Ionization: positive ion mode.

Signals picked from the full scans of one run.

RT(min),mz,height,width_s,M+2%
17.12,763.529,7.7e1,6,-
17.12,632.620,6.4e1,14,-
17.12,685.446,9.3e1,6,-
17.12,594.606,7.0e1,11,-
17.15,604.592,6.2e1,6,-
17.15,648.642,6.1e1,6,-
17.16,604.582,7.2e1,11,-
17.17,606.601,7.2e1,7,-
17.17,564.548,6.9e1,5,-
17.19,634.639,6.6e1,12,-
17.21,622.626,7.9e1,10,-
17.22,606.606,7.8e1,15,-
17.23,634.627,6.6e1,12,-
17.23,552.557,6.5e1,22,-
17.24,620.615,7.6e1,5,-
17.29,594.600,7.1e1,18,-
17.30,582.599,6.5e1,20,-
17.31,338.354,1.4e2,15,-
17.31,580.589,7.0e1,14,-
17.33,632.611,6.2e1,12,-
17.34,618.594,6.9e1,10,-
17.34,646.633,6.4e1,31,-
17.35,632.621,6.7e1,21,-
17.38,352.361,6.2e1,4,-
17.39,636.645,6.6e1,18,-
17.39,648.653,6.4e1,12,-
17.39,634.633,6.9e1,15,-
17.39,592.587,6.8e1,24,-
17.39,564.559,6.2e1,16,-
17.41,622.635,6.5e1,8,-
17.46,592.591,6.4e1,3,-
17.47,662.655,7.2e1,5,-
17.48,580.578,6.6e1,3,-
17.49,624.639,6.3e1,10,-
17.50,604.580,6.7e1,4,-
17.51,608.614,6.9e1,8,-
17.51,594.608,6.4e1,6,-
17.52,101.075,9.1e1,9,-
17.53,590.571,6.1e1,18,-
17.54,620.623,7.3e1,7,-
17.57,652.663,6.3e1,9,-
17.59,171.192,2.0e2,4,-
17.59,102.132,8.7e1,7,-
17.60,144.987,3.6e2,15,-
17.60,105.959,7.2e1,5,-
17.61,265.971,7.7e1,11,-
17.63,430.923,1.1e2,11,-
17.65,636.639,6.5e1,5,-
17.66,362.939,7.4e1,8,-
17.66,265.975,7.1e1,9,-
17.67,226.960,1.7e2,13,-
17.68,604.582,6.3e1,10,-
17.70,580.589,6.3e1,7,-
17.70,650.662,6.1e1,6,-
17.71,662.662,6.8e1,4,-
17.72,620.615,7.4e1,9,-
17.72,632.612,7.2e1,7,-
17.72,592.595,6.6e1,7,-
17.72,576.559,6.5e1,9,-
17.74,622.633,7.2e1,17,-
17.74,610.630,6.1e1,8,-
17.76,594.605,6.7e1,4,-
17.76,592.581,6.6e1,3,-
17.76,564.552,6.0e1,20,-
17.77,636.647,7.1e1,7,-
17.77,578.573,6.5e1,8,-
17.77,608.619,7.5e1,15,-
17.78,103.961,1.1e2,8,-
17.80,146.986,1.9e2,9,-
17.81,453.796,5.5e2,2,-
17.81,486.838,1.8e2,2,-
17.82,149.960,3.3e2,2,-
17.82,151.957,2.1e2,2,-
17.82,153.958,1.9e2,2,-
17.82,308.900,1.1e2,2,-
17.82,102.512,9.1e1,3,-
17.82,190.988,8.4e1,3,-
17.82,121.965,7.2e1,3,-
17.83,223.996,1.4e2,4,-
17.83,115.970,1.1e2,3,-
17.83,243.893,1.6e2,3,-
17.83,270.895,1.1e2,5,-
17.84,282.921,9.8e1,6,-
17.87,239.897,6.5e1,5,-
17.88,241.891,4.3e2,6,-
17.88,242.898,1.1e2,6,-
17.88,213.897,8.1e1,4,-
17.88,254.921,7.0e1,6,-
17.89,172.963,1.0e2,4,-
17.90,201.016,9.2e1,4,-
17.91,128.957,1.6e2,18,-
17.92,158.967,3.2e2,19,-
17.93,182.988,2.5e2,6,-
17.93,139.974,9.7e1,10,-
17.93,303.894,9.1e1,4,-
17.94,110.022,2.1e2,17,-
17.94,154.999,2.0e2,15,-
17.95,147.974,6.8e1,12,-
17.96,111.983,9.7e1,4,-
17.96,142.968,8.2e1,33,-
17.97,201.014,1.1e2,10,-
17.97,408.800,7.9e1,12,-
17.98,453.797,6.2e1,8,-
17.99,141.960,7.3e2,49,-
17.99,408.796,6.8e1,6,-
18.01,287.898,1.2e2,17,-
18.01,363.806,7.9e1,5,-
18.02,130.972,1.8e2,21,-
18.02,114.972,6.6e1,18,-
18.03,139.969,8.0e1,7,-
18.04,258.894,1.7e2,20,-
18.06,113.965,6.1e2,26,-
18.07,363.802,6.7e1,13,-
18.12,159.976,7.8e1,14,-
18.12,186.964,6.0e1,10,-
18.14,246.871,1.8e2,19,-
18.15,139.972,7.5e1,6,-
18.16,111.976,6.2e1,8,-
18.23,139.969,6.9e1,13,-
